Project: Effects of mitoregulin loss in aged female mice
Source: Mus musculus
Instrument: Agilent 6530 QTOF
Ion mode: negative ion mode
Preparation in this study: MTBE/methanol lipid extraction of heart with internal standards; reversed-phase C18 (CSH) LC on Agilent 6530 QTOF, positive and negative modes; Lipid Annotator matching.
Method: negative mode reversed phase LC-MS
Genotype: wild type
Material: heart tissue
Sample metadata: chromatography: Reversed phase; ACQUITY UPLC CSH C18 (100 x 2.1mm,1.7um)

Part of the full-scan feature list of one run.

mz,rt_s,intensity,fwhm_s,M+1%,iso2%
1001.7,414,4.1e2,3,-,-
865.5,414,2.6e2,3,-,-
113.0,415,4.8e2,7,-,-
875.6,415,4.5e2,10,-,-
491.4,415,3.6e2,9,-,-
862.6,415,3.4e2,3,-,-
643.3,416,4.3e2,6,-,-
631.3,416,3.4e2,4,-,-
662.3,416,3.0e2,4,-,-
443.2,417,5.0e2,11,-,-
1667.1,420,5.3e2,4,120,-
832.5,423,4.3e2,4,-,-
856.5,425,4.4e2,11,-,-
1584.1,425,4.2e2,6,99,-
908.6,427,4.5e2,5,57,-
744.6,427,3.8e2,4,-,-
742.5,427,2.3e2,3,-,-
870.5,429,4.3e2,6,-,-
1622.1,430,5.0e2,11,93,-
1618.1,431,5.0e2,5,103,-
1574.1,431,3.4e2,4,-,-
1613.1,432,4.3e2,4,-,-
934.6,432,3.9e2,4,-,-
1648.1,433,3.5e2,3,-,-
1644.1,433,2.7e2,6,-,-
1528.0,433,2.6e2,3,-,-
1620.1,434,5.1e2,7,100,-
1523.1,434,4.3e2,4,-,-
794.5,434,3.5e2,5,-,-
823.5,435,4.9e2,6,-,-
818.5,435,3.8e2,9,70,-
443.2,436,4.3e2,12,-,-
824.6,436,4.3e2,7,-,-
904.6,436,3.9e2,3,-,-
635.4,437,4.4e2,4,-,-
1132.8,437,4.2e2,3,-,-
734.5,437,3.0e2,6,-,-
1517.1,439,4.9e2,4,92,-
793.6,440,2.9e2,7,-,-
736.5,441,2.7e2,4,-,-
760.5,442,3.6e2,7,-,-
1536.0,444,4.1e2,10,99,-
904.6,444,2.7e2,6,-,-
1542.1,445,4.9e2,4,83,-
1553.1,445,4.2e2,8,-,-
974.7,447,3.3e2,3,-,-
568.5,447,5.5e2,6,-,-
1568.1,447,3.9e2,6,93,-
1582.1,447,3.5e2,4,-,-
1564.1,448,4.3e2,11,108,-
874.6,448,4.1e2,12,-,-
900.5,449,4.8e2,7,-,-
1578.1,449,3.5e2,4,-,-
751.5,452,3.1e2,3,-,-
752.5,452,2.8e2,4,-,-
1580.1,454,4.1e2,13,115,-
1598.1,455,5.3e2,6,94,-
800.6,455,4.4e2,8,-,-
1688.2,456,3.3e2,4,-,-
895.6,456,3.2e2,6,-,-
960.5,456,2.7e2,6,-,-
1624.1,459,4.0e2,6,90,-
768.5,461,3.3e2,4,-,-
837.6,462,4.8e2,9,-,-
787.5,463,3.3e2,11,-,-
587.3,463,3.3e2,9,-,-
797.6,463,2.5e2,4,-,-
853.6,464,3.4e2,13,-,-
827.6,464,3.3e2,6,-,-
876.6,465,3.4e2,14,-,-
1561.2,466,4.2e2,4,105,-
1534.1,466,4.1e2,3,120,-
874.6,466,3.6e2,9,-,-
744.6,466,3.3e2,4,-,-
824.6,466,3.0e2,3,-,-
827.6,468,5.4e2,6,-,-
842.6,468,2.7e2,4,-,-
1590.2,469,3.5e2,3,-,-
1688.2,469,5.2e2,5,100,-
839.6,469,4.0e2,6,-,-
863.6,469,2.9e2,9,-,-
922.6,471,4.7e2,5,49,-
1570.1,471,2.7e2,4,-,-
928.6,474,2.9e2,4,-,-
1328.0,474,4.6e2,6,102,-
1516.1,475,2.8e2,4,-,-
664.4,476,4.5e2,6,-,-
1567.1,476,4.8e2,4,95,-
1540.1,478,4.1e2,4,85,-
1642.2,479,3.6e2,4,-,-
1667.2,479,3.3e2,4,-,-
858.6,480,5.3e2,7,-,-
726.5,480,5.3e2,9,-,-
839.6,480,3.6e2,5,-,-
722.5,481,3.9e2,9,-,-
820.6,481,2.9e2,5,-,-
1678.2,482,3.6e2,3,86,-
113.0,483,3.2e2,4,-,-
780.6,483,2.9e2,9,-,-
1614.1,485,5.4e2,4,108,-
1484.1,486,3.3e2,3,96,-
1600.1,486,4.0e2,6,96,-
1511.1,487,4.4e2,9,84,-
1572.1,487,3.5e2,4,-,-
1586.1,488,3.2e2,3,-,-
1510.1,489,4.0e2,7,-,-
836.6,491,3.3e2,18,-,-
113.0,491,4.2e2,7,-,-
635.5,493,3.2e2,3,-,-
841.6,493,3.3e2,6,-,-
1548.1,496,3.2e2,4,84,-
712.5,496,4.2e2,4,-,-
1608.1,496,3.9e2,6,89,-
1566.1,497,5.1e2,7,102,-
1526.1,497,4.1e2,4,114,-
1576.1,498,5.2e2,4,84,-
1233.7,505,4.4e2,6,-,-
860.5,507,4.9e2,5,-,-
1586.1,507,3.9e2,4,-,-
491.4,507,3.9e2,9,-,-
932.6,508,3.4e2,4,-,-
730.5,508,4.4e2,7,-,-
817.6,511,4.8e2,9,-,-
1502.1,511,3.7e2,3,102,-
1528.1,512,3.9e2,3,-,-
909.6,512,3.2e2,6,-,-
1535.2,513,4.6e2,4,99,-
1562.2,513,4.4e2,4,102,-
1538.2,513,3.4e2,4,106,-
871.6,514,5.2e2,9,-,-
1565.2,514,4.5e2,5,84,-
1591.2,516,4.4e2,5,91,-
1594.2,516,3.5e2,4,-,-
749.5,519,3.4e2,7,-,-
822.6,519,3.1e2,8,-,-
1617.2,520,3.4e2,4,115,-
1514.1,520,3.2e2,3,94,-
844.6,523,2.8e2,4,-,-
909.6,524,3.3e2,5,-,-
1185.7,525,5.4e2,8,70,-
821.6,525,2.6e2,4,-,-
183.0,528,2.3e2,3,-,-
691.6,528,4.8e2,5,-,-
720.5,528,4.3e2,5,-,-
884.6,530,5.5e2,12,-,-
812.6,534,4.1e2,6,-,-
836.6,538,2.9e2,13,-,-
765.5,538,4.0e2,10,-,-
629.5,538,3.5e2,5,-,-
857.7,539,5.0e2,6,-,-
662.6,539,4.9e2,6,52,-
885.6,540,5.1e2,11,-,-
918.7,540,3.3e2,6,-,-
892.6,541,4.1e2,6,-,-
377.3,541,2.9e2,13,-,-
444.2,542,3.3e2,17,-,-
673.5,543,2.4e2,4,-,-
742.5,544,2.8e2,5,-,-
816.6,545,5.1e2,9,-,-
740.6,545,2.6e2,4,-,-
1367.1,548,3.8e2,5,109,-
663.5,549,2.9e2,4,-,-
239.1,550,3.5e2,3,-,-
183.0,553,3.0e2,19,-,-
491.4,555,4.8e2,100,-,-
316.7,556,2.6e2,4,-,-
960.7,557,2.4e2,3,-,-
1187.7,558,3.1e2,4,-,-
758.6,559,3.9e2,7,-,-
872.7,559,3.2e2,4,-,-
814.6,560,3.8e2,4,-,-
673.5,560,2.8e2,4,-,-
847.7,561,3.5e2,5,-,-
777.6,562,2.7e2,4,-,-
704.6,564,2.8e2,4,-,-
863.7,565,4.4e2,5,-,-
822.6,565,3.0e2,6,-,-
913.6,565,3.9e2,5,-,-
848.6,565,3.3e2,6,-,-
749.5,566,2.9e2,8,-,-
742.5,566,2.5e2,5,-,-
836.6,567,3.8e2,32,-,-
821.6,567,2.8e2,9,-,-
786.5,567,2.8e2,14,-,-
883.7,570,2.8e2,4,-,-
886.6,572,3.4e2,7,-,-
807.6,572,3.2e2,7,-,-
623.6,575,5.0e2,4,-,-
705.5,575,4.8e2,6,-,-
692.5,578,3.3e2,13,-,-
687.5,579,3.1e2,3,-,-
801.6,579,2.7e2,4,-,-
719.7,580,4.2e2,4,-,-
886.7,582,5.2e2,7,49,-
316.7,584,3.2e2,13,-,-
622.6,584,4.3e2,6,-,-
752.5,585,3.8e2,4,-,-
818.6,585,3.7e2,3,-,-
670.6,585,3.4e2,5,-,-
758.6,588,4.7e2,5,-,-
